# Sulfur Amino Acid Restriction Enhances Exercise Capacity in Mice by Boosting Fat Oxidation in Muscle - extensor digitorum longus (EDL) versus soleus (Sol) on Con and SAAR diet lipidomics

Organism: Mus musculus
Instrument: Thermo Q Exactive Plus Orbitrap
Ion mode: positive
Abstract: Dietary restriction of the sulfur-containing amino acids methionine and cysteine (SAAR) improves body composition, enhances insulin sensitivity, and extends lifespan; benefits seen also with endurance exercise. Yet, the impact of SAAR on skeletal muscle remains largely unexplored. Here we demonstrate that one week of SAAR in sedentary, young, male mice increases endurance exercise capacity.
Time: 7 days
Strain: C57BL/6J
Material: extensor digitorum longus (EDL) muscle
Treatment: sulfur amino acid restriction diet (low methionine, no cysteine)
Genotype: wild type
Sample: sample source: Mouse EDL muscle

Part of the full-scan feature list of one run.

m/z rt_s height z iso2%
266.173 652 3.0e5 - -
413.303 652 2.9e5 - -
696.270 652 2.8e5 - -
335.256 652 2.7e5 - -
483.366 652 2.7e5 - -
490.210 652 2.6e5 - -
379.282 652 2.5e5 - -
377.303 652 2.4e5 - -
704.634 654 2.2e6 1 -
792.576 654 1.8e6 1 13
613.366 654 8.1e5 1 -
363.326 654 7.3e5 1 -
339.326 654 6.8e5 1 -
393.297 654 6.1e5 - -
311.234 654 5.5e5 - -
739.575 654 4.5e5 1 -
321.240 654 4.4e5 - -
371.294 654 3.5e5 - -
385.308 654 3.1e5 - -
495.345 654 2.9e5 - -
721.585 654 2.8e5 1 -
360.293 654 2.8e5 - -
531.439 654 2.6e5 - -
315.232 655 1.8e6 1 -
443.221 655 1.0e6 1 27
406.310 655 9.3e5 - -
475.412 655 5.1e5 - -
407.314 655 4.7e5 - -
301.211 655 4.2e5 - -
980.610 655 3.8e5 - -
378.345 655 3.7e5 - -
435.308 655 3.5e5 - -
371.316 655 2.8e5 - -
794.156 655 2.5e5 - -
387.326 655 2.5e5 - -
969.570 657 8.2e5 1 -
273.257 657 5.5e5 - -
457.367 657 3.9e5 - -
522.488 657 3.8e5 - -
608.562 657 3.3e5 - -
844.547 657 3.1e5 1 -
964.615 658 2.2e6 1 -
640.536 658 1.2e6 1 -
457.287 658 1.0e6 1 -
526.483 658 8.4e5 1 -
816.576 658 4.8e5 - -
530.376 658 2.5e5 - -
596.525 658 2.4e5 - -
445.402 658 2.4e5 - -
822.565 659 1.5e6 1 13
423.419 659 1.2e6 1 -
375.181 659 8.4e5 1 -
402.321 659 4.1e5 - -
440.446 661 3.7e5 - -
544.392 661 3.2e5 - -
798.565 661 3.2e5 1 -
981.614 661 2.6e5 - -
755.743 661 2.6e5 - -
610.577 662 2.9e5 - -
596.562 662 2.5e5 - -
407.388 664 1.2e6 1 -
820.549 664 1.0e6 1 -
312.326 665 5.7e5 - -
424.415 665 3.1e5 - -
814.560 666 1.6e6 1 -
602.434 666 1.1e6 1 -
810.492 666 7.2e5 1 33
772.549 666 6.6e5 1 -
331.299 666 6.4e5 1 -
329.248 666 4.5e5 - -
630.466 666 4.5e5 1 -
506.494 666 2.5e5 - -
511.492 666 2.4e5 - -
616.449 668 1.4e6 1 9
596.510 668 1.2e6 1 -
628.449 668 7.2e5 1 -
452.446 668 4.9e5 1 -
646.460 668 4.4e5 1 -
430.353 668 4.3e5 - -
421.440 668 4.1e5 - -
551.327 668 3.9e5 - -
317.284 668 3.0e5 - -
580.434 668 2.5e5 - -
386.326 668 2.5e5 - -
377.341 669 1.5e6 - -
386.380 669 9.3e5 1 -
319.299 669 7.1e5 1 -
358.308 669 5.1e5 - -
376.319 669 4.3e5 - -
474.431 669 3.9e5 1 -
841.580 669 3.8e5 - -
379.357 669 3.6e5 1 -
528.499 669 3.5e5 1 -
329.284 669 3.4e5 - -
333.315 669 3.1e5 - -
472.415 669 2.6e5 - -
336.326 671 2.3e6 1 -
571.355 671 2.2e6 1 9
537.879 671 8.9e5 1 -
796.513 671 8.0e5 1 -
